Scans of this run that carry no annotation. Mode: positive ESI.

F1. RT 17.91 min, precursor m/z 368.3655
m/z	111.1229	179.2323	221.2091	235.2533	249.2979	315.3918	333.3866	350.3918	351.3587	352.4136
Abund	4	5	6	4	5	8	29	100	49	7

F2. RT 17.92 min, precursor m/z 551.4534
m/z	133.1539	177.2021	221.0911	309.3062	313.2737	327.2378	357.2160	358.2625	463.3999	507.4168
Abund	40	32	20	14	39	100	69	15	28	15

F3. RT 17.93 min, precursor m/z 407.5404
m/z	360.3778	361.3888
Abund	100	24

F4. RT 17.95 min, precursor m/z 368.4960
m/z	163.1614	165.1950	207.1686	221.1889	249.3014	263.3140	333.3645	350.3784	351.3556	352.3991
Abund	4	4	4	5	4	3	42	100	47	4

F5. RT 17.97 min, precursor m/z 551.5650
m/z	133.1742	177.2212	221.1703	309.2178	313.2982	327.3098	328.3405	357.2702	463.4640	507.4324
Abund	38	32	21	15	37	100	13	60	23	18

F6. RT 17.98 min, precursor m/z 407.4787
m/z	360.3253	361.3351	362.4249
Abund	100	25	4

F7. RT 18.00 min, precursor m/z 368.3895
m/z	97.1155	139.1533	165.2113	167.1695	179.1957	221.2126	223.2454	237.2771	315.3777	333.3958
Abund	15	6	5	6	6	9	6	5	16	100

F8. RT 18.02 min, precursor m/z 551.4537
m/z	177.1527	221.2440	265.1382	313.2865	327.3006	328.3388	357.2828	358.3987	463.4813	507.5598
Abund	28	24	12	39	100	12	57	15	30	15

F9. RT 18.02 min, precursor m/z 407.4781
m/z	360.3782	391.3680
Abund	100	1

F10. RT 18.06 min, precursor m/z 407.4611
m/z	360.3720	361.5048	362.5144
Abund	100	26	3

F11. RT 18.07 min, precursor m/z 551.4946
m/z	133.1027	177.1923	221.1774	309.2811	313.3176	327.2506	357.2859	358.3339	463.5268	507.5611
Abund	46	31	25	14	41	100	74	15	30	16

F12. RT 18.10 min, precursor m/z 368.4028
m/z	123.1251	179.2208	207.2555	231.2353	249.3072	333.3829	334.3233	350.3896	351.3520	352.4377
Abund	2	5	5	3	6	50	4	100	51	7

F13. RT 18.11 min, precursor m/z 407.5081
m/z	360.3188	361.3454	362.4433
Abund	100	25	3

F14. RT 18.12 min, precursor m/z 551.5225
m/z	177.1224	221.2276	269.2877	313.2733	327.2667	328.3395	357.2057	358.2823	463.4168	507.3714
Abund	32	22	15	41	100	14	72	14	24	20

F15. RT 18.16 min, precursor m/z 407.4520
m/z	360.3987	361.4163	362.4201
Abund	100	26	4

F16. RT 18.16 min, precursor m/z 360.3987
m/z	294.1877
Abund	100

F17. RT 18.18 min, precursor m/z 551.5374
m/z	177.1762	221.0934	265.1519	309.2600	313.3022	327.2483	357.2739	358.3418	463.4325	507.4687
Abund	32	25	13	16	45	100	81	16	28	19

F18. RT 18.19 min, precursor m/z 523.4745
m/z	221.1702	265.2179	285.2689	309.2959	327.3174	329.3359	330.3506	435.3823	436.4073	479.4612
Abund	19	9	38	11	100	36	9	20	5	12

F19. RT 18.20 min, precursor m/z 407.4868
m/z	360.3872	361.3997	362.4343
Abund	100	28	4

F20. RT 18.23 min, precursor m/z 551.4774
m/z	133.1148	177.2025	221.2735	269.2648	313.2812	327.3398	328.3876	357.2927	463.4300	507.4751
Abund	39	34	23	12	39	100	14	75	26	16

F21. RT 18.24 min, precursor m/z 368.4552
m/z	109.1436	139.0880	151.0644	157.1683	193.1934	239.2652	315.3411	350.4327	351.3815	352.3331
Abund	3	3	4	2	4	2	6	100	49	5

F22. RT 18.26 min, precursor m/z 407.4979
m/z	360.4048	362.4070
Abund	100	3

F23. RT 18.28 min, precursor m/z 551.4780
m/z	177.1588	221.2614	269.3068	309.3422	313.2316	327.3058	357.2013	358.3412	463.4433	507.3528
Abund	31	21	15	11	41	100	73	15	25	13

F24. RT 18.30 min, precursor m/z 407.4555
m/z	360.4251	361.3695	362.4454
Abund	100	25	3

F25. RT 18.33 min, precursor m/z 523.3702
m/z	133.1332	177.1943	221.2686	285.2165	309.2907	327.2757	328.3961	329.2598	435.4417	479.5113
Abund	40	26	19	30	11	100	18	55	20	15

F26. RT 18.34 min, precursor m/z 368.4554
m/z	166.9875	203.2487	207.1768	221.2595	241.2391	333.4121	334.3949	349.4157	351.3662	352.4355
Abund	11	6	8	12	6	100	9	7	91	21

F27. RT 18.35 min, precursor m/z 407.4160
m/z	360.3789	361.4309	362.4352
Abund	100	24	4

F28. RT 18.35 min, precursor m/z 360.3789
m/z	243.2950	245.2455	302.3251
Abund	45	64	100

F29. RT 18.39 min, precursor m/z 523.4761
m/z	133.1361	177.1672	221.2067	265.2977	285.2150	309.2401	327.3100	329.2384	330.2739	435.4362
Abund	40	29	20	10	35	11	100	59	15	21

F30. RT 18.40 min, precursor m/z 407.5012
m/z	360.3773	362.4035
Abund	100	4

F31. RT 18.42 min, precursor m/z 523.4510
m/z	177.1602	221.2037	285.2590	309.2558	327.3120	328.3240	329.1885	330.1965	435.3840	479.4225
Abund	30	22	31	17	100	16	63	9	21	17

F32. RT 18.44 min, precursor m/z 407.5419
m/z	346.9808	361.4215	363.3452	388.3336	389.3163	391.4060	405.4485
Abund	1	100	2	1	1	2	2

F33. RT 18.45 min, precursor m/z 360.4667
m/z	147.2149	199.9055	325.5434	345.4769
Abund	72	42	67	100

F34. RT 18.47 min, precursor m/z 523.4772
m/z	133.1724	177.0880	221.1801	285.3061	309.2650	327.2310	328.3788	329.2752	435.4307	479.5052
Abund	43	30	19	36	13	100	18	55	22	13

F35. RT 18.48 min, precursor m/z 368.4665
m/z	111.1279	207.1983	239.2596	263.2711	315.2696	333.3083	334.3841	350.4225	351.3663	352.2906
Abund	7	4	3	3	7	31	4	100	44	4

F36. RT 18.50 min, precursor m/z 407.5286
m/z	203.2007	209.0669	333.1148	347.4308	359.3244	388.4171	389.3347	390.3403	391.3526	392.4489
Abund	18	20	25	17	62	42	29	18	100	34

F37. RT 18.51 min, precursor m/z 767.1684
m/z	321.3914	338.3729	382.3639	384.3684	406.3082	747.8294	748.6611	749.4686	750.5237	764.6685
Abund	2	61	2	100	5	2	2	5	3	2

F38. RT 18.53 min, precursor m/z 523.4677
m/z	133.1329	177.2109	221.1970	265.2570	285.2565	309.2840	327.3731	329.2608	435.4598	479.5097
Abund	39	23	19	8	30	10	100	41	17	13

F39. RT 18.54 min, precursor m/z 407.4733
m/z	360.4253	361.4168
Abund	100	24

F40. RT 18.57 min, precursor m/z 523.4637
m/z	133.1264	177.2186	221.2764	285.2595	309.3068	327.2976	328.2549	329.2675	435.4402	479.4304
Abund	40	29	16	34	11	100	18	55	22	14

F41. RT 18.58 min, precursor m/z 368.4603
m/z	123.1260	167.2022	179.2275	207.2410	223.2299	235.2467	237.2884	299.2391	315.3854	351.3978
Abund	6	5	6	6	5	8	8	5	25	100

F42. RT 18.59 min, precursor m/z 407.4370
m/z	360.4388
Abund	100

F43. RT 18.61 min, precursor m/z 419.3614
m/z	167.1032	275.2747	372.3761	383.3571	399.4074	400.4091	401.2723	402.4067	403.4209	417.3424
Abund	25	29	31	24	26	31	36	100	60	33

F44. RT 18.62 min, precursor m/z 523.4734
m/z	177.2129	221.1426	265.2246	285.2336	309.2429	327.2119	328.2855	329.2955	435.4748	505.4658
Abund	32	22	15	34	14	100	14	63	19	16

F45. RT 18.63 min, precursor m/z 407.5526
m/z	360.3487	361.3842
Abund	100	26

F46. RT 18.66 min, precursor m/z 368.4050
m/z	125.1637	207.2095	221.2170	249.2655	263.3186	277.3077	334.3688	350.4132	351.3999	352.4225
Abund	4	3	3	4	4	2	8	100	54	5

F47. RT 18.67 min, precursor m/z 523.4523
m/z	133.1386	177.1896	221.2706	265.2457	285.3130	327.2938	329.2994	435.4267	479.4446	505.3919
Abund	38	28	16	9	26	100	42	15	13	15

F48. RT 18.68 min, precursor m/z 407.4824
m/z	360.3779	361.4115	391.3945	405.7708
Abund	100	22	1	1

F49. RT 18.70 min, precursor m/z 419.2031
m/z	149.1428	167.1173	336.3847	359.1711	383.4268	399.2924	401.4507	402.4883	403.4634	417.3506
Abund	24	39	34	33	31	36	33	100	73	32

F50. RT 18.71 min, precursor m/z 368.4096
m/z	81.0309	125.1666	161.1846	179.1646	193.1073	195.2012	207.2109	249.2932	350.4201	351.3167
Abund	3	4	4	6	4	3	4	5	100	64

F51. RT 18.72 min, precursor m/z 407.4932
m/z	360.3528	361.3852	362.5073
Abund	100	25	3

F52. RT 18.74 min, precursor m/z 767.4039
m/z	338.3681	368.4235	382.3161	384.2412	385.3942	406.4660	747.6425	749.5308	750.8096	765.6094
Abund	48	12	2	100	1	3	2	1	3	2

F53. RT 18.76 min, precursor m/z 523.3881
m/z	133.1114	177.2045	221.2506	285.2985	309.1244	327.2947	328.4041	329.3100	435.4621	479.4387
Abund	43	32	22	34	17	100	18	57	28	20

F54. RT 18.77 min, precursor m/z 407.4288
m/z	360.4004	361.4522	362.4594
Abund	100	26	3

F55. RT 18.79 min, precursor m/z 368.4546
m/z	95.0944	149.1953	153.1304	175.0269	235.2150	267.3356	333.4097	349.3598	351.3866	352.3854
Abund	5	10	7	5	7	5	96	6	100	6

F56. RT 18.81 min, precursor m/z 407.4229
m/z	360.3723
Abund	100

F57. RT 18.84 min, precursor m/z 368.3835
m/z	133.0526	189.2228	193.0624	221.2430	231.1805	237.2628	255.3071	263.2060	350.4045	351.3255
Abund	2	3	3	2	4	4	4	3	100	55

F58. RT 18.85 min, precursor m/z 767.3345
m/z	382.3953	384.2618	406.4269	495.5207	748.6589	749.5021	750.6196	751.6437	764.5663	765.7912
Abund	1	100	2	1	1	2	2	3	1	1

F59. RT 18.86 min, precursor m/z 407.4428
m/z	360.4211	361.4355	391.3158
Abund	100	23	1

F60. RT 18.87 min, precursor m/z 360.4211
m/z	113.0618	147.4168	240.1981	343.1584
Abund	18	100	79	23

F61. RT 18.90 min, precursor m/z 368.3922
m/z	125.1510	193.2187	207.2383	235.2551	245.1331	249.3073	315.3154	333.3633	350.4051	351.2936
Abund	7	5	6	5	4	9	16	40	100	62

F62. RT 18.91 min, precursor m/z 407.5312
m/z	209.2091	350.2133	388.2232	389.4538	390.2578
Abund	99	28	82	100	48

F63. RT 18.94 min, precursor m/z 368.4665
m/z	139.1790	167.0873	189.1978	193.2204	207.2474	221.2120	245.3043	249.2945	315.3621	350.3990
Abund	4	2	3	3	4	3	2	4	11	100

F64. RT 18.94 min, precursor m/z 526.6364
m/z	282.3427	283.3331	315.2421	327.2977	328.3512	507.3391	509.4644	510.4143	511.4055
Abund	2	1	2	11	2	7	100	25	1

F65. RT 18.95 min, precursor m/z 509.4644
m/z	133.0934	177.1508	221.2000	265.2720	271.2183	315.2043	327.2211	328.2855	421.3573	465.3947
Abund	29	24	15	9	23	48	100	13	18	10

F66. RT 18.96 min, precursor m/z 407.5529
m/z	360.4296	361.4103	362.3595	391.2953
Abund	100	24	3	2

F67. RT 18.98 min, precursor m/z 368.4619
m/z	97.0735	153.1429	179.2334	221.2223	249.2655	315.3739	333.4033	334.4157	350.4008	352.4053
Abund	9	3	7	5	4	16	44	7	100	5

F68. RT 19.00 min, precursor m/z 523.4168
m/z	133.1565	221.1318	285.3369	327.2276	328.3138	329.2779	330.3617	435.4817	487.4955	505.4532
Abund	37	16	31	100	16	39	14	16	28	43

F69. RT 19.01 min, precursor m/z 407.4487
m/z	360.3647	361.4060	391.3317	405.3810
Abund	100	25	1	1

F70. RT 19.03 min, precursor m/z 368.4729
m/z	97.1295	125.0803	207.1495	211.0574	235.2171	253.3128	263.2931	350.3631	351.3720	352.3493
Abund	8	7	8	3	5	3	5	100	86	11

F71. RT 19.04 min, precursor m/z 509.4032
m/z	133.0695	177.1733	221.1916	271.2517	309.2847	315.2219	327.2827	328.2308	421.4001	465.4184
Abund	32	21	18	24	11	45	100	12	16	13

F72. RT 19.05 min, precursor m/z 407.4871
m/z	360.4221	361.4198	362.3831	391.4359
Abund	100	24	4	1

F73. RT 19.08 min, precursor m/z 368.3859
m/z	97.0867	139.1082	153.1313	179.2168	181.2266	193.1785	241.1746	291.3244	350.3611	352.3116
Abund	8	4	3	4	5	5	3	3	100	5

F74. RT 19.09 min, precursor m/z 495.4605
m/z	133.1694	177.1435	221.0893	257.1941	265.1961	301.2081	327.1960	328.2285	407.3521	451.3720
Abund	40	27	19	35	11	54	100	12	17	14

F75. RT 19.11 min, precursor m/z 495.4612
m/z	177.1272	221.2427	257.2481	265.1275	301.2773	309.2236	327.2550	328.2382	407.4323	451.4511
Abund	31	21	37	12	60	11	100	11	24	15

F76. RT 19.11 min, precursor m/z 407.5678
m/z	360.3388	361.3616	362.3889	391.4148
Abund	100	26	2	1

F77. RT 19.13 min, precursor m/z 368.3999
m/z	109.0918	125.1321	153.1692	177.2003	179.2139	235.2384	249.2873	334.3682	351.3767	352.3951
Abund	4	6	8	4	6	10	8	4	100	3

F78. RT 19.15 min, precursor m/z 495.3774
m/z	133.0991	177.1900	221.2093	257.2280	301.1847	309.2791	327.2704	328.2404	407.3905	451.3717
Abund	47	33	26	37	64	12	100	16	23	21

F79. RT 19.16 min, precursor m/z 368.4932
m/z	133.1718	151.1872	163.1831	193.1780	217.2001	225.2517	249.2884	333.3860	350.3565	351.2950
Abund	4	4	4	10	5	5	5	81	97	100

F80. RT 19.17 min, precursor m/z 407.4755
m/z	360.3976	361.4409
Abund	100	27

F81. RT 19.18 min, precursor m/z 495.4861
m/z	133.0931	177.0883	221.1895	257.2773	301.2293	309.1727	327.2289	328.3118	407.4048	451.4173
Abund	41	29	22	35	58	11	100	12	21	16

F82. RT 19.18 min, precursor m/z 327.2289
m/z	89.0335	133.1092	134.0986	177.0915	221.1745	222.2094	239.1364	265.1224	283.2155	309.2401
Abund	15	100	6	35	25	6	22	5	12	13

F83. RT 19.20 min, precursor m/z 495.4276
m/z	133.1669	177.2307	221.2181	257.2820	301.2977	309.2408	327.2953	328.3586	407.4822	451.5014
Abund	49	30	23	36	59	14	100	12	26	16

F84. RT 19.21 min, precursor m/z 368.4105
m/z	125.1527	139.1618	193.1946	235.2749	253.2625	263.2803	315.3506	333.3888	350.4331	351.3976
Abund	10	4	6	7	6	4	27	83	100	93

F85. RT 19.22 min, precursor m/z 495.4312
m/z	133.1494	177.1469	221.1625	257.2771	301.2941	309.2434	327.2590	328.2974	407.4293	451.4871
Abund	44	32	18	35	62	11	100	12	22	17

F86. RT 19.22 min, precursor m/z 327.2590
m/z	133.1297	134.0770	177.1237	195.2351	221.2158	239.1639	265.1631	283.1520	284.3006	309.2054
Abund	100	5	34	2	31	23	4	13	1	13

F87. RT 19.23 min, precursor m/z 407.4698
m/z	360.4341
Abund	100

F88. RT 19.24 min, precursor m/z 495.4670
m/z	177.1656	221.1575	257.1898	265.2529	301.2008	309.2736	327.2910	328.3577	407.4093	451.3789
Abund	33	23	34	13	61	12	100	13	25	14

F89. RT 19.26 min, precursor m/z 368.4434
m/z	97.1275	139.1340	167.1583	179.2062	193.1255	235.2873	277.2766	333.3502	350.4000	351.3316
Abund	18	6	6	6	7	10	6	73	93	100

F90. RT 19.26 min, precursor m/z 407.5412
m/z	360.4338	362.4093
Abund	100	3

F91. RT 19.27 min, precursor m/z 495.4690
m/z	133.1380	177.1930	221.1768	257.2711	301.2480	309.2513	327.2201	328.2513	407.3621	451.3479
Abund	44	27	22	31	56	12	100	12	28	15

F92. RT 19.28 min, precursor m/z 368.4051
m/z	97.1133	139.1665	153.1161	161.1962	165.1877	185.1849	207.2374	221.1860	235.2583	351.3799
Abund	16	8	4	5	8	5	7	6	6	100

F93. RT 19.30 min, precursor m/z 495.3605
m/z	133.0835	177.1768	221.1664	257.2076	265.2296	301.1930	327.2231	328.2349	407.3830	451.3470
Abund	43	31	24	32	13	59	100	15	25	15

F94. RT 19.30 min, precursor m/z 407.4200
m/z	360.3326	361.3628	391.1928
Abund	100	26	1

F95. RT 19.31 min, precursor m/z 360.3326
m/z	293.2878	313.7278
Abund	100	17

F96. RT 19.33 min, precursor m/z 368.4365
m/z	175.2129	193.2040	221.2660	235.2858	263.3190	315.3633	333.2784	349.8201	351.3512	352.3695
Abund	8	6	9	9	5	29	91	8	100	10

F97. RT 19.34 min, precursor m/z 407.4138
m/z	360.4261	362.4078
Abund	100	3

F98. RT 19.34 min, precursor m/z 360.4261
m/z	293.2744	343.3280	345.2502
Abund	31	100	48

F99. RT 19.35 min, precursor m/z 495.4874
m/z	177.1283	221.2144	257.3191	301.2563	302.3178	309.3076	327.2446	328.3480	407.4330	451.4482
Abund	23	26	30	59	14	12	100	19	22	16

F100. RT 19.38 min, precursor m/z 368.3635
m/z	97.1213	165.2070	193.2092	203.2360	221.1437	245.2941	249.3152	333.3421	350.4315	351.3538
Abund	16	6	7	8	10	4	6	78	84	100

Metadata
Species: Halococcoides cellulosivorans
Instrument: LTQ XL
Sample: setting: hypersaline lake isolate; material: archaeal biomass lipid extract
Title: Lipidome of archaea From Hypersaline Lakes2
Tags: amylolytic natronoarchaea, sulfur-respiring haloarchaea, hypersaline lakes, lipids, archaea
